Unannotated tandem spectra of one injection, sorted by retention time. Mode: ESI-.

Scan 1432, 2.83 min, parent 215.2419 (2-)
mass/charge,abundance (%)
60.8046,5
116.9951,3
122.8935,5
125.8725,100
126.8801,7
128.9951,7
153.1278,5
157.8624,28
159.0428,4
166.9927,12
170.8704,4
182.8587,9
194.9872,21
195.0060,5
197.1194,4

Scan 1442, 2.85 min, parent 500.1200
mass/charge,abundance (%)
125.8724,59
126.8803,24
141.8675,12
155.8828,5
157.8626,12
159.8777,4
160.8415,3
168.8914,8
219.1249,6
303.2341,4
427.0908,100

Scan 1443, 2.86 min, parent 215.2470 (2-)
mass/charge,abundance (%)
59.0127,3
60.9231,8
116.9947,5
125.8725,100
126.8801,7
127.8695,4
128.9953,7
147.0051,3
153.1282,6
157.8623,31
159.0423,7
166.9921,18
167.0090,4
171.1378,5
182.8601,17
194.9871,25
195.0065,7
197.1185,5

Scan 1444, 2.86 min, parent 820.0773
mass/charge,abundance (%)
60.8111,18
60.8141,14
62.2499,10
90.8329,13
99.4743,12
204.6900,13
215.4637,100
215.4903,55
224.2166,11
243.6385,10
498.2231,14
820.0716,81

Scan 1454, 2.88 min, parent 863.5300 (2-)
mass/charge,abundance (%)
133.2402,15
215.3914,95
215.4182,100
435.0200,40
475.0294,19
575.3785,17
649.0375,18
650.0471,25
742.9473,19

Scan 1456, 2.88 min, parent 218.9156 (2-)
mass/charge,abundance (%)
60.6676,20
65.7694,14
77.3036,12
129.8671,27
132.9900,19
135.0240,15
154.9920,21
160.8419,34
170.9871,36
174.9898,100
175.0375,34
178.9932,64
179.0105,11
190.9916,39
198.9815,57
198.9998,82
201.8345,21
216.8791,95

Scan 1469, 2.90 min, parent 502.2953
mass/charge,abundance (%)
78.9580,3
127.8695,66
128.8773,33
143.8649,13
157.8811,7
159.8595,13
162.8395,4
170.8886,9
196.0382,5
216.2234,19
277.2177,10
305.2489,54
305.2854,4
429.0878,100
430.0921,6

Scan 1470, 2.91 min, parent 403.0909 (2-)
mass/charge,abundance (%)
60.7163,3
125.8725,32
126.8803,78
157.8622,4
216.2095,13
301.6590,3
362.9899,4
403.0905,100

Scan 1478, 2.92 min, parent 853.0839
mass/charge,abundance (%)
60.9221,26
60.9252,12
116.0291,10
128.8359,10
154.8578,10
213.0154,13
437.8208,13
701.7960,15
853.0894,100

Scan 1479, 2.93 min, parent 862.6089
mass/charge,abundance (%)
60.9192,46
60.9232,87
208.2291,47
213.0143,100
306.1146,46
347.0112,56
519.4426,51
701.8590,100

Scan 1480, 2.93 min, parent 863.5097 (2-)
mass/charge,abundance (%)
60.9231,70
60.9264,67
75.5579,35
147.3291,41
177.1044,35
213.0146,100
610.6701,35

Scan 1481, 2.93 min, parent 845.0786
mass/charge,abundance (%)
62.9031,9
72.0003,8
215.9540,100
585.5922,10
600.3081,11
605.3392,10
652.5045,9
767.8844,10
845.0717,27

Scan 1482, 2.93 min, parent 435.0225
mass/charge,abundance (%)
99.9246,1
215.9286,2
215.9546,4
255.2316,1
327.0055,2
328.1003,1
347.0125,3
395.0111,1
415.0128,2
435.0233,100

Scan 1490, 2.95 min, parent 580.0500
mass/charge,abundance (%)
60.9239,1
78.9580,1
153.8975,1
205.8937,1
347.0319,1
349.2440,1
355.2668,1
367.0352,8
491.0422,1
559.0378,2
560.0438,2
580.0500,100

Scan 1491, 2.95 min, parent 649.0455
mass/charge,abundance (%)
99.8845,1
154.0611,2
213.0149,3
219.0174,7
347.0129,3
367.0187,2
387.0273,2
435.0222,21
520.4516,1
629.0447,2
649.0462,100

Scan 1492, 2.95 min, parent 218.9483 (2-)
mass/charge,abundance (%)
60.7938,19
129.8661,14
132.9898,15
142.9918,11
154.9929,10
160.8415,30
170.9875,20
174.9894,79
175.0375,25
178.9930,39
184.8755,10
190.9919,23
198.9815,34
198.9996,49
199.0177,11
201.8345,11
202.8862,9
215.5797,100

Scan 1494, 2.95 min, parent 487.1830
mass/charge,abundance (%)
62.9257,4
73.0397,68
85.0396,7
111.9044,5
159.9370,5
173.0582,9
180.9359,8
190.0127,6
259.1068,100
286.7296,5
297.1971,5
304.3214,5
370.1324,11
487.1839,63

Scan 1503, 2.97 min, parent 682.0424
mass/charge,abundance (%)
79.0407,4
92.9948,7
143.0105,18
150.0167,4
213.0141,37
215.2381,63
229.0097,6
239.0117,4
279.9129,4
444.0524,4
453.0338,100
650.0513,11
682.0429,49

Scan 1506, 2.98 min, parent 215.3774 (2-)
mass/charge,abundance (%)
60.5707,6
116.9948,5
125.8724,100
126.8805,5
127.8696,4
128.9950,8
153.1273,3
157.8627,25
159.0425,3
166.9922,14
170.8713,5
171.1021,7
182.8598,8
194.9871,26
195.0070,7
195.0259,4
197.1188,6
219.1127,8

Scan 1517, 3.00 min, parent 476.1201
mass/charge,abundance (%)
125.8725,51
126.8803,27
141.8675,9
155.8833,6
157.8626,10
168.8911,9
279.2333,16
403.0907,100

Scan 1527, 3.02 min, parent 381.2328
mass/charge,abundance (%)
79.9561,1
96.9592,29
122.9747,2
154.0529,3
174.7945,1
208.0756,3
240.0652,3
320.9955,2
340.9858,4
361.0019,2
381.2324,100

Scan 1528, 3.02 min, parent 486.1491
mass/charge,abundance (%)
103.9190,14
123.9011,12
135.9013,8
141.9117,14
147.9874,7
148.9094,27
178.9199,10
180.9352,79
215.2104,92
273.0368,7
277.2172,9
301.7009,14
369.1303,100
404.4848,9
413.1216,26

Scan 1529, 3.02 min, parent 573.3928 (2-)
mass/charge,abundance (%)
51.4262,5
52.8541,4
57.6498,4
60.0345,5
60.8157,10
88.2604,5
91.6461,5
163.4406,5
215.4606,55
215.4856,8
276.2514,5
288.2930,100
465.4197,5
513.3694,10

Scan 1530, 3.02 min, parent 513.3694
mass/charge,abundance (%)
96.9593,8
125.8725,9
126.8806,3
127.8697,7
288.2929,100
288.3284,5
403.0917,8
404.0953,11
405.0869,15

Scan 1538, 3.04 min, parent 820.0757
mass/charge,abundance (%)
57.1051,8
60.8150,23
106.4752,7
124.6712,7
204.4980,8
215.4644,100
287.6304,8
433.9203,8
820.0786,48

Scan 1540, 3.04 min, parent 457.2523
mass/charge,abundance (%)
67.9183,1
84.0923,1
147.1837,2
189.1280,9
205.1607,3
250.9598,2
301.7072,3
340.0157,1
376.9802,2
416.9865,2
436.9998,2
441.2220,2
457.2520,100

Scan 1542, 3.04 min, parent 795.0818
mass/charge,abundance (%)
60.9213,81
165.9764,31
701.5198,42
701.6364,47
795.0786,100

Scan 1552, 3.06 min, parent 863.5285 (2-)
mass/charge,abundance (%)
125.1526,26
127.6244,29
219.0637,55
219.0884,96
235.2953,32
248.1139,29
291.1209,27
332.4688,32
367.0154,46
432.6189,28
435.0179,100
466.6426,33
629.0363,38
650.0526,54
727.6686,35

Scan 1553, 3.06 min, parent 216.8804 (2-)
mass/charge,abundance (%)
60.9237,18
71.5630,7
109.8944,8
125.8723,9
127.8697,32
133.0454,9
141.4665,7
145.0262,50
159.8599,10
166.9928,8
172.9926,100
176.9965,19
184.8583,11
189.0162,9
197.0030,27
228.1532,8

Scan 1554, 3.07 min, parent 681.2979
mass/charge,abundance (%)
56.0636,12
60.9205,27
74.9370,10
78.9580,82
143.0107,35
152.8886,11
192.8470,11
213.0145,57
323.7629,15
349.1042,12
372.2400,12
452.0356,65
453.0336,100
653.2988,18
664.6423,14
681.3012,26

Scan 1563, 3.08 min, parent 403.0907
mass/charge,abundance (%)
60.9290,3
125.8725,31
126.8803,76
157.8625,4
189.1026,2
215.0461,8
215.0724,13
362.9937,2
382.9877,3
403.0905,100

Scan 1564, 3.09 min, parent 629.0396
mass/charge,abundance (%)
51.9907,2
60.9260,4
181.1204,2
224.1304,1
248.0423,1
291.2362,2
301.7032,4
609.0332,2
629.0397,100

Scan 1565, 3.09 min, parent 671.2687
mass/charge,abundance (%)
53.7583,8
57.7144,8
60.8044,17
95.2299,8
169.6377,8
215.5241,100
257.5927,8

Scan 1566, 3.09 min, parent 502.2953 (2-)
mass/charge,abundance (%)
60.8017,9
69.0591,4
70.2643,4
78.9580,12
127.8693,8
132.1521,4
162.8385,5
196.0373,12
215.5146,48
234.1026,4
276.2923,3
277.2178,18
301.6587,8
305.2490,100
429.0881,13
462.0096,4
482.0086,4

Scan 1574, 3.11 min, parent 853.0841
mass/charge,abundance (%)
60.9254,14
79.1035,4
84.8819,5
130.0279,5
204.2106,5
401.3969,6
406.4907,6
702.2819,6
702.4022,6
853.0900,100

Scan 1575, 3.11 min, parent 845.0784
mass/charge,abundance (%)
60.9252,43
60.9279,58
102.0777,32
194.7794,36
231.8439,35
280.1627,41
704.0942,100
845.0737,94

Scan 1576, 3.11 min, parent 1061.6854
mass/charge,abundance (%)
141.0592,17
148.1889,20
242.0810,24
255.2325,90
281.2494,100
307.9161,19
506.3248,34
704.1157,33

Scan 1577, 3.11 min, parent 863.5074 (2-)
mass/charge,abundance (%)
60.6311,42
72.6683,18
86.1266,18
108.0210,21
111.0146,19
116.2453,18
213.0147,33
217.5060,100
217.5314,39
435.0179,29
556.7459,21
603.9239,22
640.2915,19

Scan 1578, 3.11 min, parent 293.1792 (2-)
mass/charge,abundance (%)
96.9592,49
217.4924,3
217.5192,3
252.9906,4
272.9961,3
293.1799,100

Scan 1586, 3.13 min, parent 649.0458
mass/charge,abundance (%)
61.9300,1
154.0620,1
213.0134,2
215.1872,15
275.1578,1
327.0045,2
347.0093,1
367.0201,2
387.0289,2
435.0236,19
541.0320,1
580.0512,2
629.0356,3
649.0460,100

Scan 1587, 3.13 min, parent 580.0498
mass/charge,abundance (%)
78.9578,2
210.0534,1
347.0280,1
367.0353,9
491.0490,1
559.0352,2
560.0411,2
580.0504,100

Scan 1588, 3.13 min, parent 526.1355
mass/charge,abundance (%)
56.0355,4
125.8724,61
126.8804,38
141.8673,13
155.8836,6
157.8626,16
159.8777,5
168.8913,8
217.1202,22
285.2592,3
301.7012,4
329.2496,8
453.1071,100
526.1383,4

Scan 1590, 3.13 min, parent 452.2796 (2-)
mass/charge,abundance (%)
60.7594,5
78.9583,4
125.8727,4
126.8806,8
215.8205,22
255.2334,100
301.6571,3
432.0211,4

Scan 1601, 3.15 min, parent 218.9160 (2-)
mass/charge,abundance (%)
52.2631,11
60.5721,11
60.9246,14
123.8694,11
132.9902,24
145.1956,10
154.9911,21
160.8409,28
170.9882,23
171.0037,11
174.1352,11
174.9897,100
175.0370,24
178.9917,54
183.9848,11
190.9910,30
198.9817,56
198.9998,80

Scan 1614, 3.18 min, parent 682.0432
mass/charge,abundance (%)
60.9217,10
78.9580,100
81.9696,5
102.9344,6
143.0103,12
213.0140,23
285.1254,8
447.1406,8
453.0334,61
650.0532,9
653.3003,12
654.3066,11
682.0477,25

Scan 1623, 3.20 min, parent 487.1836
mass/charge,abundance (%)
73.0398,74
85.0397,12
103.8841,5
110.9807,6
125.0613,5
128.0290,5
139.8399,5
170.0084,5
173.0581,9
259.1068,100
406.9963,7
447.0096,6
466.9958,7
487.1841,62

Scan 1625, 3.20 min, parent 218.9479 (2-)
mass/charge,abundance (%)
57.8964,12
60.7355,15
60.7384,25
132.9901,18
154.9919,23
160.8415,32
169.3699,12
170.9869,35
174.9894,100
175.0370,30
178.9926,59
179.0096,14
184.4311,12
190.9914,40
198.9832,68
198.9998,91
216.0200,83
216.0460,42

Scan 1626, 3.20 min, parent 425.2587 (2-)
mass/charge,abundance (%)
51.7085,2
58.2627,2
59.9434,2
60.7344,2
79.9566,3
96.8918,2
96.9592,34
122.9747,4
190.8642,2
216.0131,13
216.0391,4
301.7039,4
324.9924,2
356.0255,3
364.9899,2
385.0032,4
405.0130,5
425.2589,100

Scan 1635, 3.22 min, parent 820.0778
mass/charge,abundance (%)
148.9256,13
177.0950,14
219.1146,63
300.1745,12
579.4926,14
649.1987,16
820.0776,100

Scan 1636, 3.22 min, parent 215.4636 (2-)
mass/charge,abundance (%)
59.0128,5
60.8610,13
77.3694,5
116.9953,5
125.8725,100
126.8807,8
128.9951,12
138.4716,5
153.1278,9
157.8627,27
159.0419,10
166.9923,21
171.1018,7
175.0016,5
182.8603,9
186.9986,5
194.9877,43
195.0061,9

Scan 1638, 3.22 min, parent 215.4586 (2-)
mass/charge,abundance (%)
60.5706,8
64.9133,4
96.9593,4
116.9949,5
125.8725,100
126.8803,6
128.9949,10
153.1277,8
157.8627,25
159.0417,5
166.9924,18
171.1025,5
182.8596,10
194.9868,37
195.0067,13
197.1173,6
219.0886,8
219.1129,9

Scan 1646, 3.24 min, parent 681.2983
mass/charge,abundance (%)
51.9103,4
55.9348,3
78.9581,100
83.1118,5
143.0114,5
213.0144,13
216.8714,22
216.8978,13
285.1273,11
298.6786,5
447.1344,9
452.0388,13
453.0346,25
521.3324,5
632.4982,5
653.3002,27
681.2971,37

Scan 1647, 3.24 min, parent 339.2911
mass/charge,abundance (%)
183.0123,6
250.9929,2
252.9903,1
278.9861,1
290.9845,2
298.9927,2
301.7040,2
318.9794,3
339.2912,100

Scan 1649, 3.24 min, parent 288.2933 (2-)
mass/charge,abundance (%)
57.7147,1
60.6174,2
61.5245,1
61.9593,1
69.8052,1
103.3942,1
124.8103,1
134.6464,1
169.0482,1
204.7373,1
217.8138,5
228.9902,1
240.9892,1
248.9974,1
288.2932,100

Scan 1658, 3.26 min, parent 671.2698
mass/charge,abundance (%)
60.9271,11
60.9300,20
72.0989,10
215.0500,100
215.0763,69
497.3093,11
546.6055,11

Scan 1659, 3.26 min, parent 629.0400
mass/charge,abundance (%)
63.0046,2
78.0755,2
105.0089,2
128.9953,2
152.8907,1
152.9954,1
215.8194,17
324.8092,2
327.0025,2
602.3018,2
609.0330,2
629.0394,100

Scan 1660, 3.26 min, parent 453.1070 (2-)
mass/charge,abundance (%)
60.8546,5
125.8725,47
126.8803,100
139.8879,5
157.8620,8
183.8776,7
215.2862,34
255.2333,43
256.2368,26
301.7018,4
412.9908,3
453.1049,99

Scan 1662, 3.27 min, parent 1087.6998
mass/charge,abundance (%)
129.0508,8
281.2489,100
288.0865,10
301.7084,25
416.7545,10
449.9389,10
506.3220,20
636.9833,10
673.8173,10
703.6617,23
730.8770,10
773.9368,12
862.0523,11
887.9846,11

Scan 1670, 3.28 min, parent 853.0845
mass/charge,abundance (%)
60.9224,22
60.9267,21
213.0148,18
312.8584,14
431.1683,14
596.6309,14
701.5032,17
853.0844,100

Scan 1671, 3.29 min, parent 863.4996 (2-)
mass/charge,abundance (%)
223.8097,29
301.7086,100
387.0203,51
435.0197,41
650.0510,53
682.0460,42

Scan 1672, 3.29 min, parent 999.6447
mass/charge,abundance (%)
167.2025,5
281.2491,100
297.9712,6
301.6953,6
478.2953,7
520.9141,6

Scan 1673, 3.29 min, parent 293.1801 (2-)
mass/charge,abundance (%)
60.7988,2
96.9592,54
215.5499,5
215.5766,6
252.9872,4
272.9975,4
293.1797,100

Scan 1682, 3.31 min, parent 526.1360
mass/charge,abundance (%)
125.8724,53
126.8803,31
141.8678,11
155.8836,5
157.8624,12
159.8782,3
168.8911,7
215.1859,13
215.2123,3
453.1066,100

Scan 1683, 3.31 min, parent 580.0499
mass/charge,abundance (%)
78.9580,1
82.0225,1
132.1573,1
215.8179,4
215.8447,4
347.0338,1
367.0350,8
406.9710,1
491.0482,2
511.0466,1
538.0343,1
559.0352,2
560.0424,2
569.9684,1
580.0500,100

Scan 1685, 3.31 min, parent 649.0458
mass/charge,abundance (%)
50.9570,1
73.8795,1
213.0151,4
219.1005,4
219.1272,3
347.0116,2
367.0211,3
387.0258,2
435.0235,19
501.0199,2
521.0296,2
580.0542,3
629.0355,2
649.0458,100

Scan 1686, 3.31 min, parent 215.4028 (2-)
mass/charge,abundance (%)
60.5713,8
78.9181,6
116.9952,13
125.0969,5
125.8724,100
126.8802,7
128.9950,14
153.0917,6
153.1283,10
157.8627,22
166.9925,28
171.1021,7
182.8594,14
186.9999,8
194.9872,47
195.0064,12
197.1188,13
219.1016,26

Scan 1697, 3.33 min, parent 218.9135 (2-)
mass/charge,abundance (%)
60.9273,10
132.9898,9
135.0238,8
142.8988,8
150.5492,8
154.9921,11
160.8413,12
170.9869,19
174.9894,53
175.0370,18
178.9927,37
179.0088,7
183.9283,7
190.9921,15
198.9818,24
198.9993,42
215.0244,11
215.0490,100

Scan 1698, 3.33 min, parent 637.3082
mass/charge,abundance (%)
53.0022,7
60.9275,15
62.9107,8
78.9580,98
90.9291,6
145.8181,6
215.0233,72
215.0496,33
270.8568,7
285.1255,8
359.8657,7
431.1388,7
455.4463,7
637.3072,100

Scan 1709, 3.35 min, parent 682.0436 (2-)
mass/charge,abundance (%)
60.6913,14
78.9580,100
143.0103,10
212.7696,7
213.0162,29
216.5342,32
216.5609,22
285.1281,8
311.9631,8
363.3581,8
447.1357,12
453.0345,61
493.3130,7
523.5215,8
650.0524,15
653.3029,12
654.3067,9
682.0379,26

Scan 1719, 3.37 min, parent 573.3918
mass/charge,abundance (%)
78.9582,5
224.0691,9
288.2930,100
513.3699,20

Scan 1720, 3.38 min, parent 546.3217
mass/charge,abundance (%)
78.9581,4
146.9749,6
190.9646,5
217.1021,4
217.1287,4
281.2493,15
349.2754,100

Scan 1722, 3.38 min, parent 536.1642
mass/charge,abundance (%)
78.9581,16
103.9193,23
122.8935,47
123.9012,20
139.8885,12
141.9117,18
148.9092,67
165.9129,16
180.9357,100
182.9058,15
215.1328,12
281.2497,78
329.7856,14
419.1449,49
437.1493,11
463.1339,26

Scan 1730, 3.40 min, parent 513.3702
mass/charge,abundance (%)
78.9581,6
215.2486,10
224.0693,10
288.2931,100
513.3701,6

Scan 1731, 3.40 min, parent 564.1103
mass/charge,abundance (%)
59.8937,6
125.8726,27
126.8811,8
127.8693,44
128.8776,19
143.8652,8
155.8834,8
157.8622,12
159.8609,13
170.8881,7
215.2541,96
279.2362,9
282.2526,13
288.2942,15
317.8637,7
339.0504,6
453.1059,49
455.1031,100

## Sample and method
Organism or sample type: Danio rerio
MS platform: Thermo Q Exactive HF-X Orbitrap
Sample: material: muscle; method: reversed phase C18, positive/negative switching, lipidomics; genotype: wild type; time: 4 weeks; chromatography: Reversed phase; ACQUITY UPLC BEH C18 (100 x 2.1mm,1.7um)
Project: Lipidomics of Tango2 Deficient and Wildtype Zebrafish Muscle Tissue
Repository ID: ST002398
